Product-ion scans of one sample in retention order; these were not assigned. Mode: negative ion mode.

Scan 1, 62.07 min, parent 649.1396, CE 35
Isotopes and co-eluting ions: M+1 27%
[501.2408,5],
[502.2758,14],
[503.2281,4],
[586.2468,3],
[588.2755,3],
[605.1825,100],
[630.3047,10],
[631.1555,5]

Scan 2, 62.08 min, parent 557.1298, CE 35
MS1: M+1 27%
[471.1639,3],
[513.2183,100],
[535.0630,4]

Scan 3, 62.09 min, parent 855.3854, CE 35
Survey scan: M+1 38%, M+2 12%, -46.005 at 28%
[411.4599,54],
[520.4352,25],
[535.1411,9],
[562.2374,21],
[587.1000,13],
[629.1586,8],
[663.4857,17],
[678.1083,22],
[682.1337,21],
[692.6951,51],
[694.2824,23],
[728.6295,12],
[764.1660,20],
[771.8582,15],
[793.8522,29],
[796.4432,19],
[809.7552,22],
[812.2497,65],
[828.3526,11],
[833.6032,100],
[838.1616,62],
[838.8152,64]

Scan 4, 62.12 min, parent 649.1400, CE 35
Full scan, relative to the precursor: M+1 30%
[501.1132,4],
[502.1875,12],
[503.2271,4],
[587.3277,3],
[605.1135,100],
[630.1199,12]

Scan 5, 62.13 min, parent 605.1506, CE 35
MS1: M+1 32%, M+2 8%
[269.1380,100],
[311.1242,4],
[443.2697,5],
[473.1390,31],
[545.1782,35],
[563.2057,78]

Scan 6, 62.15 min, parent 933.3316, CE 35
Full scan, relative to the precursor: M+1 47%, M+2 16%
[371.1131,3],
[397.3810,6],
[400.3012,11],
[407.9111,3],
[415.2729,21],
[433.0714,10],
[499.2049,18],
[663.4313,7],
[739.1939,3],
[757.2974,17],
[799.2034,100],
[889.2427,67],
[915.2170,3]

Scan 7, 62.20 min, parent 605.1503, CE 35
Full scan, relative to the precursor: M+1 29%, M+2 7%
[269.1163,100],
[311.1491,4],
[443.1506,5],
[473.1381,31],
[545.2646,34],
[563.1858,64]

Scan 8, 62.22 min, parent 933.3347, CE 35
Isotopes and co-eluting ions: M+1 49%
[354.9253,10],
[382.9529,3],
[397.1110,6],
[415.1512,18],
[446.6552,4],
[499.1166,10],
[623.2928,4],
[670.5247,5],
[757.2014,16],
[764.0149,3],
[765.3005,8],
[799.2798,43],
[818.0912,3],
[846.3797,3],
[889.3470,100],
[902.8682,7]

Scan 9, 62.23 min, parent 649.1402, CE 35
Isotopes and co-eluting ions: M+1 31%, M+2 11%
[568.1353,4],
[604.2289,8],
[606.1914,100],
[631.4972,11]

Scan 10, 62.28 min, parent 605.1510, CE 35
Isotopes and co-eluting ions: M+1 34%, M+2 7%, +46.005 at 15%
[269.0656,100],
[311.0835,4],
[443.1472,7],
[473.1414,35],
[545.2094,31],
[563.2424,68]

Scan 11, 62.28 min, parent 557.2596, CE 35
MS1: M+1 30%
[513.1528,100]

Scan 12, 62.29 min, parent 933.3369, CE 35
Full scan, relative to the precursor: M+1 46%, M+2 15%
[415.1254,8],
[432.6925,3],
[542.4794,5],
[590.9663,5],
[607.2933,4],
[655.2567,8],
[697.1264,3],
[737.2244,7],
[756.3886,5],
[799.1403,39],
[813.0314,7],
[813.6931,4],
[828.1447,8],
[846.4182,55],
[853.5086,3],
[872.6282,14],
[887.4851,3],
[889.3317,100]

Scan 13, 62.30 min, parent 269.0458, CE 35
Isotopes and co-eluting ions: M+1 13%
[149.0196,33],
[151.1046,11],
[158.8835,4],
[181.0936,14],
[182.9966,8],
[197.1156,11],
[201.1319,15],
[223.1042,11],
[224.2132,9],
[225.0929,100],
[226.0679,10],
[227.1453,18],
[240.2062,3],
[241.1769,7],
[250.2382,3],
[251.1786,8],
[254.1767,3]

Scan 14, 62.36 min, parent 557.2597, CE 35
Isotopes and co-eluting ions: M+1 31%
[513.1122,100],
[539.2773,6]

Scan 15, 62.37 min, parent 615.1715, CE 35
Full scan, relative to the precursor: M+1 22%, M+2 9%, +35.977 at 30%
[307.1403,15],
[325.1003,8],
[349.1544,7],
[389.0170,7],
[425.1094,10],
[427.2341,50],
[451.1632,25],
[469.1392,100],
[470.0228,5],
[471.1688,82],
[507.3589,7],
[509.3109,15],
[513.0941,16],
[527.2307,6],
[543.2880,4],
[553.1315,22],
[570.4606,13],
[571.3388,23],
[587.3337,4],
[596.1034,5],
[597.2774,19],
[605.4182,4]

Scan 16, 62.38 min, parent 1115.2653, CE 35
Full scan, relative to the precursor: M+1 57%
[367.1281,10],
[659.1175,9],
[702.9127,9],
[712.5062,15],
[804.7642,6],
[945.4991,5],
[949.7604,3],
[984.8516,8],
[992.3595,9],
[1009.5308,5],
[1027.0875,100],
[1028.6716,14],
[1055.2759,9],
[1070.8005,55],
[1071.4739,8],
[1085.1542,3],
[1097.1589,5]

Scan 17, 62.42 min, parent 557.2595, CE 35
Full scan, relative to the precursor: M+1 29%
[471.1277,3],
[497.2495,3],
[513.0722,100],
[539.2528,5]

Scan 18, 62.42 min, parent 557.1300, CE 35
[471.2471,5],
[497.1954,3],
[513.0915,100],
[539.3359,4]

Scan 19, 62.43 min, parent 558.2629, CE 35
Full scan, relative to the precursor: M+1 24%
[173.1045,6],
[175.0569,12],
[439.1589,4],
[471.6918,8],
[497.4080,11],
[513.3659,24],
[514.2612,100],
[521.1346,7],
[535.7392,5],
[539.3309,18],
[540.3101,16]

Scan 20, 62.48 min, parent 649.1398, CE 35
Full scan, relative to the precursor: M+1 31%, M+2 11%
[589.3948,3],
[605.1937,100]

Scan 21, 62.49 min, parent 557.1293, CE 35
[471.1791,4],
[513.1867,100]

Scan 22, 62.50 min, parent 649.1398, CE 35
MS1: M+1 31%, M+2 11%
[565.9651,4],
[587.3917,7],
[605.2730,36],
[606.3442,100],
[608.4990,5],
[631.4473,5],
[632.1024,5],
[632.7176,3]

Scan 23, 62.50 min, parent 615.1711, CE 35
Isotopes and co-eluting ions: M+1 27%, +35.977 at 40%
[229.0567,4],
[307.2437,25],
[325.0906,15],
[349.1804,15],
[424.9850,16],
[427.1913,58],
[451.2252,33],
[469.2307,100],
[471.2101,93],
[509.2808,14],
[511.4587,4],
[513.2010,30],
[530.9745,4],
[542.3857,5],
[553.1918,23],
[570.6234,10],
[571.4086,24],
[579.3478,5],
[585.1624,5],
[587.2170,5],
[592.7311,6],
[597.1553,44]

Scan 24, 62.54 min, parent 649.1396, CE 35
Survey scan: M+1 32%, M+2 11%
[605.2048,100]

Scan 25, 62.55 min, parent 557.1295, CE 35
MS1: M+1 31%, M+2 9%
[471.1330,3],
[513.1608,100]

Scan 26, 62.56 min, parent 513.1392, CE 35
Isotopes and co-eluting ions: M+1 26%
[163.0201,52],
[291.1606,4],
[349.0563,100],
[367.1174,9],
[445.2950,3],
[466.9000,7],
[469.2753,34],
[470.4627,8],
[495.1650,5]

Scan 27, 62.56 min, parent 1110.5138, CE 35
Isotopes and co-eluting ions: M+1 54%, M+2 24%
[793.4091,3],
[819.5051,6],
[837.3835,100],
[924.2477,4],
[981.4968,45],
[1017.4292,5],
[1066.4432,6],
[1074.2842,4],
[1092.3197,70]

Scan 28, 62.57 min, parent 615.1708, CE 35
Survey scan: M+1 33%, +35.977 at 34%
[305.3802,5],
[307.1614,22],
[325.0890,7],
[349.2862,11],
[367.3488,10],
[389.1342,13],
[425.3147,9],
[427.2408,63],
[449.3430,5],
[451.3475,12],
[469.2553,100],
[471.0732,96],
[509.1655,18],
[513.1710,15],
[542.4286,5],
[543.3082,8],
[553.1958,29],
[569.2201,8],
[570.3948,7],
[571.4274,30],
[596.7555,11],
[597.3686,27]

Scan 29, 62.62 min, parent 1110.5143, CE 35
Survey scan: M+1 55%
[819.3711,7],
[837.4106,100],
[981.3895,43],
[1017.5750,4],
[1066.4475,6],
[1074.4333,5],
[1092.3318,67]

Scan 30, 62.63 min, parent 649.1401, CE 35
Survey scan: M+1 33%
[587.5209,4],
[605.2175,100]

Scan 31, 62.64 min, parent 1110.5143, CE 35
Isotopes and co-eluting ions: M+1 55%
[819.4972,4],
[820.4373,5],
[837.4050,80],
[838.4822,94],
[925.4271,3],
[981.4320,27],
[982.5145,49],
[1017.3429,3],
[1018.4287,8],
[1031.4631,3],
[1049.4827,4],
[1067.4779,5],
[1074.5481,3],
[1075.4298,7],
[1092.3772,48],
[1093.4473,100]

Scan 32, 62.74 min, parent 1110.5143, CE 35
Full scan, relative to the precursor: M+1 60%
[819.4017,7],
[837.3771,100],
[924.4298,4],
[937.4683,4],
[981.4744,48],
[1017.4890,5],
[1066.3733,5],
[1074.3970,8],
[1092.3361,84]

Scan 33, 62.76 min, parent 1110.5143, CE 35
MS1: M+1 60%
[820.1232,7],
[837.3792,30],
[838.4626,100],
[925.5754,3],
[938.4490,4],
[981.5603,11],
[982.3972,44],
[1018.2949,4],
[1049.3680,4],
[1067.4037,9],
[1075.5867,5],
[1092.3972,11],
[1093.3938,96]

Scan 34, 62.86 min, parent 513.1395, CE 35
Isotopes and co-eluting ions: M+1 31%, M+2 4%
[163.0440,41],
[349.2019,100],
[367.0952,3],
[469.2639,36]

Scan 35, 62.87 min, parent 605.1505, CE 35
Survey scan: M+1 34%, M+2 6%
[269.0577,100],
[311.0980,4],
[443.1377,5],
[455.1133,3],
[473.1978,30],
[545.2428,32],
[563.2117,73]

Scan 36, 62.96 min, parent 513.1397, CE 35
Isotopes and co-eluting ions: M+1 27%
[163.0539,55],
[349.0828,100],
[469.2225,39]

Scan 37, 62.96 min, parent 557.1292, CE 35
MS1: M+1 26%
[471.2250,5],
[513.1021,100]

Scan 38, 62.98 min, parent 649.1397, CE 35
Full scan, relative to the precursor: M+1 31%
[488.4130,6],
[587.9087,5],
[604.4406,9],
[605.3635,14],
[606.2884,100],
[613.2323,4],
[617.3699,15],
[619.2980,3],
[628.2413,8],
[631.2011,8],
[632.4016,10]

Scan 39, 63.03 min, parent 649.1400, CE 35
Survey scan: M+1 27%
[605.2630,100],
[617.3873,4],
[630.8446,5]

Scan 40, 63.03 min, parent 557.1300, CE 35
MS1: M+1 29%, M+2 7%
[349.2811,3],
[513.1152,100]

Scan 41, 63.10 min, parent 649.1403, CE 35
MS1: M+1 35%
[605.2692,100],
[617.3907,3]

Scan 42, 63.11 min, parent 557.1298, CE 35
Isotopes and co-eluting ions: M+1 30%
[513.1965,100]

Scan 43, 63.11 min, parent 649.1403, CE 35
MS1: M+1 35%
[303.3115,5],
[502.4433,5],
[574.2464,8],
[590.8070,7],
[603.4531,5],
[604.4066,9],
[605.3417,15],
[606.1917,100],
[614.5644,7],
[617.3386,23],
[618.4402,9],
[628.3974,5],
[631.4703,7],
[641.0435,8]

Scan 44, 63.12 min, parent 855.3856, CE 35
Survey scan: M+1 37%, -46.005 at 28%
[282.7385,15],
[410.2745,15],
[563.2689,52],
[575.3726,49],
[621.1446,16],
[639.1822,18],
[651.0513,23],
[657.3680,22],
[662.5156,25],
[688.5560,14],
[699.7881,31],
[709.0816,22],
[718.0283,14],
[735.4211,17],
[748.0837,31],
[755.6714,13],
[785.3265,23],
[795.2543,52],
[811.2516,71],
[813.5820,100],
[822.6072,32],
[833.6510,17]

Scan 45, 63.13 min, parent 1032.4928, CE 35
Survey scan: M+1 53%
[306.1407,16],
[348.1572,5],
[374.1347,9],
[639.0529,8],
[697.4696,7],
[741.5210,5],
[867.4438,7],
[903.3181,22],
[946.0806,4],
[952.1830,16],
[970.4802,67],
[978.4928,3],
[996.2716,50],
[1014.4011,100]

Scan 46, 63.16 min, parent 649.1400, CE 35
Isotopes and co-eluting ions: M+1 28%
[604.5385,6],
[605.2880,100],
[617.2945,6],
[627.2753,3]

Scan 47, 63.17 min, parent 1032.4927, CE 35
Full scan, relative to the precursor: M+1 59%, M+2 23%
[306.0899,13],
[348.2936,3],
[374.1354,11],
[697.3275,15],
[715.1769,6],
[723.2006,11],
[741.3879,5],
[903.3341,9],
[952.3152,21],
[970.3995,59],
[978.4019,13],
[988.2043,6],
[996.4088,50],
[1014.4283,100]

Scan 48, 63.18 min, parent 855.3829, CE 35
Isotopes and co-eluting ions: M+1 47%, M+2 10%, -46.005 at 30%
[440.3171,16],
[511.5592,18],
[525.4543,11],
[545.0626,32],
[557.0634,12],
[599.2159,11],
[616.8627,11],
[655.8130,11],
[666.2252,23],
[698.2900,20],
[709.3473,17],
[735.5558,12],
[740.3749,12],
[768.8151,16],
[793.5645,16],
[795.1254,43],
[795.7391,14],
[809.4862,32],
[811.3401,100],
[813.4289,65],
[823.5720,13],
[837.2076,40]

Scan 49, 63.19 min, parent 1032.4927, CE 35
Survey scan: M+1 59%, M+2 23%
[306.1620,13],
[307.2326,4],
[374.0820,10],
[723.0618,4],
[724.4151,4],
[760.3475,13],
[777.6039,3],
[868.3884,4],
[903.5917,4],
[904.4589,17],
[935.2576,5],
[953.4330,15],
[970.3984,11],
[971.4552,58],
[979.3597,14],
[985.2839,3],
[989.3367,7],
[996.8108,16],
[997.5533,29],
[1015.2703,100]

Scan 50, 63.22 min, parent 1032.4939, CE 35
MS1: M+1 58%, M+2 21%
[306.1424,41],
[348.1268,8],
[374.1291,17],
[638.9672,3],
[697.4554,4],
[723.1600,4],
[759.3401,8],
[841.4750,4],
[885.6600,4],
[902.9392,6],
[903.5549,13],
[952.3328,28],
[970.2743,87],
[978.4171,15],
[984.5620,4],
[988.3751,4],
[996.4257,78],
[1013.8857,26],
[1014.5092,100]

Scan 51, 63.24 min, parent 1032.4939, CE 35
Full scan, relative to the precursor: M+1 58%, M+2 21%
[306.0236,20],
[306.8756,9],
[348.2788,5],
[356.3395,4],
[375.2045,9],
[588.9026,5],
[617.3658,4],
[639.2233,4],
[697.4080,9],
[698.2496,9],
[829.4772,8],
[842.6667,8],
[903.6923,4],
[904.4110,19],
[953.3560,14],
[970.5022,21],
[971.4828,88],
[979.3870,10],
[996.1991,6],
[997.3943,46],
[1014.5103,28],
[1015.3877,100]

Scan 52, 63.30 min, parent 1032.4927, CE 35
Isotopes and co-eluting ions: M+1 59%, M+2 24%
[288.0681,7],
[306.1252,51],
[307.2284,14],
[349.1515,3],
[374.2610,7],
[698.3638,9],
[842.4010,3],
[903.2933,5],
[904.5682,14],
[909.1672,4],
[953.2227,19],
[958.3400,4],
[970.3625,24],
[971.3894,83],
[979.2869,14],
[996.2361,10],
[997.4988,35],
[1014.4016,39],
[1015.4531,100]

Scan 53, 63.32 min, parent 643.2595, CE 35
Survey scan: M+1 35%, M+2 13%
[545.2230,7],
[599.3204,100],
[611.2073,10],
[625.2953,3]

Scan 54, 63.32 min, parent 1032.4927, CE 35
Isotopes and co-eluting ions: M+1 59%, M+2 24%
[306.1145,53],
[307.0407,30],
[308.1526,24],
[331.8930,6],
[374.9031,8],
[698.0562,6],
[717.3234,6],
[724.7434,6],
[869.2638,4],
[886.2788,9],
[887.2438,7],
[892.0157,5],
[905.4326,23],
[939.1836,7],
[954.2646,12],
[959.4758,5],
[971.1902,12],
[972.4590,44],
[974.9429,9],
[980.3685,17],
[998.6134,16],
[1016.3857,100]

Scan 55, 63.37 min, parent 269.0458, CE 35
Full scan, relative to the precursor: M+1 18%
[117.0152,3],
[148.9450,32],
[150.9972,15],
[159.0299,5],
[180.1194,3],
[181.0257,11],
[183.0583,12],
[197.0806,7],
[201.1230,35],
[224.0845,11],
[225.0419,100],
[226.2852,11],
[227.0410,20],
[241.0373,7],
[251.0821,4],
[269.0432,67]

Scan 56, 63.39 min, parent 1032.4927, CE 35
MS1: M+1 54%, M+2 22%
[288.1624,5],
[306.1369,81],
[307.0649,20],
[308.1512,31],
[657.8578,4],
[698.1572,6],
[699.4009,5],
[874.2279,4],
[889.7996,4],
[903.4434,7],
[904.3413,9],
[928.5288,5],
[954.3330,13],
[958.5061,8],
[971.4199,13],
[972.4521,54],
[979.7850,10],
[989.1010,5],
[990.4460,7],
[998.5361,44],
[1015.3053,24],
[1016.3630,100]

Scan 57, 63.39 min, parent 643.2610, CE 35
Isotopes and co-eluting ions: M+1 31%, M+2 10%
[491.2780,4],
[545.2281,21],
[567.3408,5],
[581.4251,6],
[596.6253,3],
[599.2360,100],
[601.4158,8],
[611.4476,4],
[625.3594,10],
[626.2941,4]

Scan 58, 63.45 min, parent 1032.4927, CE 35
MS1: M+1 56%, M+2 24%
[289.1534,4],
[304.2178,4],
[306.1393,97],
[307.1902,53],
[308.0590,26],
[527.3939,4],
[699.3451,8],
[894.7045,4],
[905.3590,41],
[918.2456,5],
[953.0609,5],
[954.3751,15],
[971.1426,22],
[972.2537,54],
[980.4028,11],
[990.4398,5],
[997.2163,6],
[998.2799,64],
[1013.9880,4],
[1014.6061,9],
[1015.7931,33],
[1016.5182,100]

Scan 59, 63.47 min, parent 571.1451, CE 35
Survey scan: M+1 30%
[186.9921,3],
[307.1643,5],
[427.2075,10],
[453.1651,5],
[471.1790,100],
[495.1434,13],
[527.1890,14],
[539.0177,60],
[553.2841,4]

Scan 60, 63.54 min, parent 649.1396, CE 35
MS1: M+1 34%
[587.7448,5],
[605.1745,100]

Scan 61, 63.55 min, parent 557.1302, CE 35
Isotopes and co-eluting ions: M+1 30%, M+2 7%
[513.1154,100]

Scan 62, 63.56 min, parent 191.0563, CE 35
[58.9856,4],
[70.9114,3],
[84.9632,78],
[86.9909,13],
[93.0343,50],
[99.0299,3],
[109.0373,19],
[111.0815,40],
[112.9941,6],
[126.9806,99],
[146.8337,16],
[153.0485,8],
[154.9878,15],
[170.9540,33],
[173.0532,100]

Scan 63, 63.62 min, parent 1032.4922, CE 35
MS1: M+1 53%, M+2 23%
[306.1415,100],
[374.1270,6],
[697.2347,4],
[723.7774,3],
[759.2710,3],
[867.3683,5],
[903.3593,10],
[952.5287,4],
[970.4355,48],
[978.2839,5],
[996.3245,23],
[1014.3364,59]

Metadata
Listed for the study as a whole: Petroselinum crispum, blank sample
Instrument: LTQ-FT (Thermo Fisher Scientific)
Sample: tissue: shoot; cultivar: Paramount; treatment: greenhouse grown; organism: Petroselinum crispum
Dataset: LC-MS analysis of parsley
Accession: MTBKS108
